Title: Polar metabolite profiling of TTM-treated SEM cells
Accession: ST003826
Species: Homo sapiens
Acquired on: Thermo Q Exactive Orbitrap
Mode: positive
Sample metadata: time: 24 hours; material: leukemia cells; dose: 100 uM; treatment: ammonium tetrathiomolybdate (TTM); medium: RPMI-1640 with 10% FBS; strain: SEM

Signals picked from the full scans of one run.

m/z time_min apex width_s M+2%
349.111 2.73 2.7e5 28 -
184.097 2.73 2.7e5 25 -
157.050 2.73 1.9e5 17 -
85.076 2.73 1.6e5 8 -
214.181 2.73 1.2e5 7 -
96.045 2.75 7.0e5 16 -
157.061 2.75 6.7e5 16 -
182.093 2.75 5.2e5 19 -
222.032 2.75 3.8e5 16 -
100.076 2.75 3.2e5 52 -
87.092 2.75 2.1e5 148 -
208.155 2.75 2.1e5 17 -
114.111 2.75 1.7e5 88 -
297.193 2.75 1.1e5 9 -
191.093 2.75 9.9e4 7 -
196.061 2.77 4.3e5 25 -
268.961 2.77 3.2e5 35 -
314.181 2.77 1.5e5 20 -
210.101 2.77 1.3e5 22 -
131.118 2.77 1.3e5 45 -
144.139 2.77 1.1e5 9 -
155.075 2.79 6.4e5 18 -
101.071 2.79 2.0e5 15 -
163.068 2.79 2.0e5 13 -
192.066 2.79 1.6e5 19 -
194.045 2.79 1.5e5 21 -
503.107 2.79 1.4e5 21 -
86.060 2.79 1.4e5 27 -
101.060 2.79 1.3e5 37 -
259.056 2.79 1.2e5 10 -
361.017 2.79 1.2e5 7 -
214.108 2.79 1.2e5 9 -
202.181 2.81 9.1e5 30 -
334.339 2.81 8.9e5 77 -
178.098 2.81 8.4e5 21 -
108.069 2.81 8.1e5 15 -
138.092 2.81 4.0e5 79 -
166.087 2.81 2.5e5 20 -
343.006 2.81 2.4e5 14 -
164.082 2.81 2.3e5 28 -
124.063 2.81 2.1e5 16 -
188.064 2.81 2.0e5 24 -
213.124 2.81 2.0e5 48 -
116.144 2.81 1.9e5 87 -
242.285 2.81 1.7e5 36 -
761.995 2.81 1.6e5 16 -
136.062 2.81 1.4e5 27 -
414.043 2.81 1.3e5 8 -
205.087 2.81 1.2e5 30 -
449.338 2.81 1.1e5 27 -
403.306 2.81 1.1e5 15 -
326.245 2.81 1.1e5 10 -
128.144 2.81 9.9e4 16 -
156.079 2.83 6.7e5 15 -
226.119 2.83 4.6e5 16 -
352.061 2.83 2.7e5 31 -
250.052 2.83 1.7e5 51 -
735.574 2.83 1.4e5 15 -
308.280 2.83 1.2e5 12 -
192.077 2.83 9.6e4 9 -
159.077 2.84 7.3e5 12 -
235.108 2.84 1.9e5 35 -
96.081 2.84 1.9e5 58 -
332.085 2.84 1.8e5 14 -
235.119 2.84 1.7e5 22 -
247.167 2.84 1.6e5 24 -
233.059 2.84 1.4e5 9 -
195.114 2.84 1.4e5 14 -
174.113 2.84 1.3e5 30 -
303.135 2.84 1.3e5 10 -
263.103 2.84 1.2e5 27 -
209.093 2.86 7.5e5 55 -
270.149 2.86 6.7e5 53 -
155.077 2.86 5.7e5 7 -
90.055 2.86 2.8e5 14 -
155.074 2.86 2.5e5 19 -
154.045 2.86 2.1e5 111 -
152.107 2.86 1.7e5 57 -
161.071 2.86 1.7e5 12 -
332.353 2.86 1.4e5 10 -
680.481 2.86 1.3e5 16 -
468.391 2.86 1.3e5 21 -
118.123 2.86 1.2e5 14 -
355.064 2.88 6.0e5 16 -
180.066 2.88 4.2e5 33 -
253.129 2.88 2.5e5 15 -
208.061 2.88 2.0e5 32 -
200.056 2.88 1.8e5 13 -
253.192 2.88 1.7e5 43 -
168.077 2.88 1.6e5 7 -
215.979 2.88 1.5e5 18 -
336.066 2.88 1.3e5 10 -
189.066 2.88 1.3e5 8 -
136.040 2.88 1.3e5 18 -
170.118 2.90 4.1e5 57 -
140.082 2.90 3.2e5 15 -
255.171 2.90 2.5e5 17 -
155.090 2.90 2.5e5 14 -
133.086 2.90 2.3e5 54 -
222.077 2.90 1.8e5 53 -
368.426 2.90 1.7e5 86 -
163.087 2.90 1.7e5 22 -
838.632 2.90 1.3e5 8 -
279.181 2.90 1.2e5 8 -
188.129 2.90 1.1e5 13 -
301.119 2.90 1.1e5 7 -
141.103 2.92 4.5e5 15 -
281.114 2.92 3.0e5 48 -
100.112 2.92 2.2e5 92 -
136.022 2.92 1.7e5 21 -
142.123 2.92 1.4e5 34 -
172.097 2.92 1.4e5 51 -
345.109 2.92 1.4e5 15 -
234.207 2.92 1.4e5 13 -
226.108 2.92 1.1e5 14 -
906.606 2.94 1.4e5 20 -
246.170 2.96 6.1e5 20 -
91.055 2.96 2.5e5 21 -
224.056 2.96 2.3e5 18 -
164.071 2.96 2.0e5 23 -
731.609 2.96 1.4e5 10 -
520.510 2.96 1.4e5 12 -
97.040 2.96 1.3e5 8 -
122.072 2.96 1.1e5 14 -
132.066 2.96 1.1e5 6 -
441.272 2.98 2.9e5 133 -
256.130 2.98 2.0e5 72 -
751.548 2.98 1.5e5 15 -
87.624 2.98 1.1e5 10 -
792.557 3.00 1.7e5 12 -
179.093 3.00 1.4e5 9 -
905.596 3.00 1.2e5 8 -
306.307 3.02 4.2e5 61 -
202.108 3.02 2.4e5 41 -
835.606 3.02 1.8e5 21 -
84.509 3.02 1.5e5 28 -
184.074 3.02 1.4e5 9 -
211.072 3.02 1.3e5 8 -
383.219 3.02 1.2e5 8 -
97.076 3.04 6.5e5 15 -
498.881 3.04 4.5e5 23 -
196.109 3.04 2.5e5 29 -
806.571 3.04 2.0e5 30 -
233.093 3.04 1.7e5 23 -
282.098 3.04 1.5e5 7 -
730.540 3.04 1.4e5 15 -
274.275 3.04 1.4e5 12 -
314.088 3.04 1.4e5 7 -
795.611 3.04 1.2e5 16 -
190.098 3.06 6.2e5 14 -
181.098 3.06 3.0e5 35 -
154.087 3.06 2.4e5 55 -
344.098 3.06 2.3e5 23 -
184.109 3.06 2.2e5 21 -
224.092 3.06 1.7e5 30 -
731.579 3.06 1.3e5 15 -
187.072 3.08 6.5e5 20 -
505.983 3.08 3.9e5 14 -
116.107 3.08 2.4e5 29 -
421.319 3.08 1.8e5 14 -
113.067 3.08 1.7e5 8 -
770.606 3.08 1.6e5 20 -
597.578 3.08 1.6e5 13 -
502.042 3.08 1.6e5 10 -
129.103 3.08 1.4e5 8 -
194.093 3.10 2.8e5 17 -
193.061 3.10 2.1e5 23 -
170.045 3.11 5.8e5 22 -
195.077 3.11 4.9e5 59 -
348.327 3.11 3.4e5 54 -
114.068 3.11 2.1e5 7 -
108.045 3.13 3.6e5 29 -
166.098 3.13 3.1e5 105 -
315.123 3.13 2.4e5 16 -
218.066 3.13 1.4e5 6 -
136.022 3.13 1.2e5 9 -
472.917 3.15 1.6e5 21 -
468.391 3.15 1.6e5 20 -
311.124 3.15 1.4e5 13 -
219.077 3.15 1.3e5 15 -
347.145 3.17 3.1e5 14 -
168.139 3.17 2.6e5 123 -
238.119 3.17 2.3e5 41 -
252.087 3.17 2.3e5 69 -
725.533 3.17 1.5e5 18 -
269.175 3.17 1.5e5 7 -
250.052 3.17 1.4e5 7 -
157.134 3.17 1.3e5 22 -
192.066 3.17 1.2e5 10 -
286.093 3.17 1.2e5 7 -
267.098 3.19 3.0e5 59 -
185.106 3.19 2.7e5 9 -
307.077 3.19 2.7e5 16 -
910.852 3.19 2.4e5 17 -
311.074 3.19 2.4e5 8 -
154.098 3.19 1.9e5 26 -
126.067 3.19 1.5e5 9 -
208.109 3.21 8.0e5 16 -
251.165 3.21 2.3e5 16 -
127.039 3.23 8.9e5 16 -
208.082 3.23 8.0e5 15 -
138.075 3.23 7.5e5 17 -
482.907 3.23 6.4e5 28 -
212.104 3.23 4.1e5 35 -
238.071 3.23 3.1e5 53 -
401.185 3.23 3.0e5 10 -
600.062 3.23 2.5e5 15 -
157.170 3.23 2.4e5 54 -
138.079 3.23 2.2e5 31 -
341.045 3.23 2.1e5 14 -
89.108 3.23 2.1e5 106 -
230.066 3.23 2.1e5 21 -
389.026 3.23 1.9e5 13 -
112.095 3.23 1.9e5 68 -
253.119 3.23 1.6e5 48 -
278.146 3.23 1.4e5 7 -
168.079 3.23 1.3e5 8 -
167.034 3.23 1.2e5 11 -
532.017 3.25 5.5e5 24 -
263.070 3.25 5.4e5 20 -
192.082 3.25 4.5e5 10 -
311.034 3.25 4.4e5 30 -
210.077 3.25 3.6e5 87 -
229.082 3.25 1.7e5 18 -
119.061 3.27 5.2e5 25 -
545.060 3.27 4.1e5 18 -
342.135 3.27 3.5e5 9 -
222.096 3.27 3.2e5 18 -
699.001 3.27 2.1e5 15 -
123.092 3.27 2.1e5 119 -
249.087 3.27 1.7e5 30 -
313.120 3.27 1.6e5 10 -
185.081 3.29 8.0e5 15 -
217.119 3.29 4.5e5 15 -
459.995 3.29 4.1e5 28 -
154.074 3.29 3.6e5 15 -
288.070 3.29 3.4e5 17 -
239.176 3.29 3.1e5 23 -
122.060 3.29 2.9e5 14 -
169.061 3.29 2.9e5 25 -
376.167 3.29 2.8e5 11 -
264.079 3.29 2.2e5 22 -
155.088 3.29 2.1e5 11 -
435.217 3.29 1.8e5 9 -
254.103 3.29 1.8e5 48 -
366.047 3.29 1.8e5 15 -
528.913 3.29 1.5e5 13 -
248.113 3.29 1.4e5 20 -
476.005 3.31 8.1e5 20 -
367.044 3.31 6.3e5 17 -
150.075 3.31 6.1e5 26 -
113.067 3.31 4.8e5 6 -
86.060 3.31 2.6e5 29 -
383.075 3.31 2.4e5 29 -
209.102 3.31 2.2e5 9 -
208.061 3.31 2.2e5 24 -
329.044 3.31 1.8e5 15 -
408.370 3.31 1.7e5 41 -
84.509 3.31 1.3e5 14 -
211.089 3.32 7.6e5 24 -
662.023 3.32 6.2e5 20 -
152.071 3.32 5.2e5 59 -
894.854 3.32 4.9e5 16 -
185.107 3.32 3.8e5 22 -
210.197 3.32 2.8e5 89 -
351.027 3.32 2.5e5 21 -
121.040 3.32 2.5e5 18 -
422.979 3.32 2.1e5 6 -
210.092 3.32 1.9e5 22 -
222.060 3.32 1.8e5 18 -
336.312 3.32 1.4e5 8 -
285.109 3.34 8.1e5 28 -
234.078 3.34 7.5e5 75 -
599.059 3.34 5.6e5 26 -
150.055 3.34 5.3e5 28 -
96.064 3.34 3.5e5 11 -
900.862 3.34 2.9e5 15 -
180.077 3.34 2.0e5 17 -
836.616 3.34 1.5e5 8 -
111.056 3.36 9.1e5 18 -
160.043 3.36 3.5e5 24 -
172.117 3.36 3.5e5 115 -
896.851 3.36 2.5e5 15 -
882.875 3.36 2.0e5 10 -
123.081 3.36 1.6e5 17 -
346.071 3.38 3.9e5 24 -
156.150 3.38 2.8e5 81 -
305.142 3.38 2.5e5 9 -
548.012 3.38 2.4e5 21 -
112.040 3.38 2.0e5 10 -
282.098 3.38 1.9e5 10 -
286.140 3.38 1.9e5 23 -
109.040 3.38 1.7e5 10 -
663.027 3.38 1.6e5 14 -
445.954 3.40 7.1e5 7 -
211.108 3.40 3.7e5 58 -
895.856 3.40 2.2e5 14 -
489.002 3.40 2.2e5 25 -
229.091 3.40 2.0e5 31 -
207.125 3.40 1.8e5 9 -
512.416 3.40 1.4e5 7 -
354.076 3.42 3.7e5 24 -
224.104 3.42 3.1e5 37 -
814.689 3.42 2.0e5 10 -
194.045 3.42 1.6e5 25 -
131.118 3.44 1.6e5 8 -
260.113 3.46 2.6e5 30 -
154.087 3.46 1.7e5 11 -
452.397 3.46 1.7e5 9 -
237.049 3.48 2.1e5 8 -
300.202 3.48 2.0e5 25 -
785.590 3.48 1.9e5 10 -
283.176 3.48 1.9e5 16 -
240.143 3.48 1.8e5 25 -
344.229 3.48 1.8e5 18 -
142.087 3.48 1.6e5 37 -
311.124 3.48 1.5e5 9 -
248.077 3.48 1.5e5 17 -
125.108 3.48 1.4e5 26 -
388.255 3.48 1.4e5 9 -
122.072 3.50 7.9e5 11 -
127.051 3.50 5.9e5 23 -
226.071 3.50 4.2e5 28 -
242.114 3.50 3.5e5 18 -
191.082 3.50 3.2e5 9 -
224.092 3.50 2.3e5 34 -
116.071 3.50 2.2e5 20 -
118.123 3.50 1.8e5 39 -
468.390 3.50 1.7e5 16 -
224.056 3.50 1.6e5 26 -
136.022 3.50 1.4e5 10 -
169.050 3.50 1.3e5 9 -
286.250 3.50 1.3e5 6 -
523.957 3.52 8.9e5 23 -
846.907 3.52 7.5e5 11 35
273.120 3.52 4.6e5 18 -
120.066 3.52 4.5e5 25 -
242.103 3.52 4.4e5 29 -
255.098 3.52 4.2e5 41 -
170.093 3.52 4.2e5 21 -
147.056 3.52 4.0e5 14 -
462.363 3.52 3.1e5 75 -
297.109 3.52 2.8e5 48 -
380.338 3.52 2.2e5 21 -
166.050 3.52 2.2e5 62 -
513.087 3.52 2.1e5 17 -
383.219 3.52 2.0e5 16 -
300.108 3.52 1.9e5 9 -
320.295 3.52 1.9e5 24 -
344.098 3.52 1.8e5 26 -
313.104 3.52 1.7e5 17 -
187.080 3.52 1.7e5 8 -
272.186 3.52 1.7e5 9 -
144.079 3.52 1.2e5 11 -
449.970 3.54 7.9e5 30 -
107.061 3.54 7.5e5 70 -
118.065 3.54 2.2e5 21 -
139.039 3.54 1.8e5 14 -
768.589 3.54 1.1e5 11 -
197.056 3.55 8.3e5 15 -
355.064 3.55 4.6e5 14 -
189.087 3.55 3.4e5 17 -
234.134 3.55 2.9e5 28 -
241.119 3.55 2.7e5 60 -
301.103 3.55 2.1e5 26 -
241.151 3.55 2.0e5 15 -
200.103 3.55 2.0e5 21 -
394.354 3.55 1.9e5 17 -
400.245 3.55 1.6e5 54 -
122.048 3.55 1.5e5 7 -
345.109 3.55 1.2e5 11 -
155.046 3.57 8.8e5 14 -
428.952 3.57 3.7e5 32 -
237.087 3.57 2.9e5 29 -
129.066 3.57 1.4e5 10 -
218.075 3.57 1.3e5 16 -
431.038 3.57 1.2e5 9 -
214.091 3.59 5.9e5 38 -
215.067 3.59 4.8e5 13 -
217.082 3.59 4.7e5 16 -
150.113 3.59 4.4e5 15 -
111.494 3.59 2.5e5 33 -
256.176 3.59 2.5e5 28 -
136.062 3.59 2.2e5 51 -
276.108 3.59 2.1e5 18 -
122.080 3.59 2.0e5 21 -
422.979 3.59 1.8e5 15 -
247.083 3.59 1.6e5 31 -
295.093 3.59 1.5e5 31 -
841.952 3.61 7.9e5 31 30
213.099 3.61 6.7e5 63 -
229.119 3.61 3.9e5 57 -
262.202 3.61 2.6e5 16 -
270.316 3.61 2.3e5 48 -
230.066 3.61 2.3e5 39 -
702.543 3.61 1.4e5 39 -
496.422 3.61 1.4e5 15 -
365.208 3.61 1.1e5 21 -
89.108 3.61 1.1e5 15 -
445.954 3.63 9.2e5 8 -
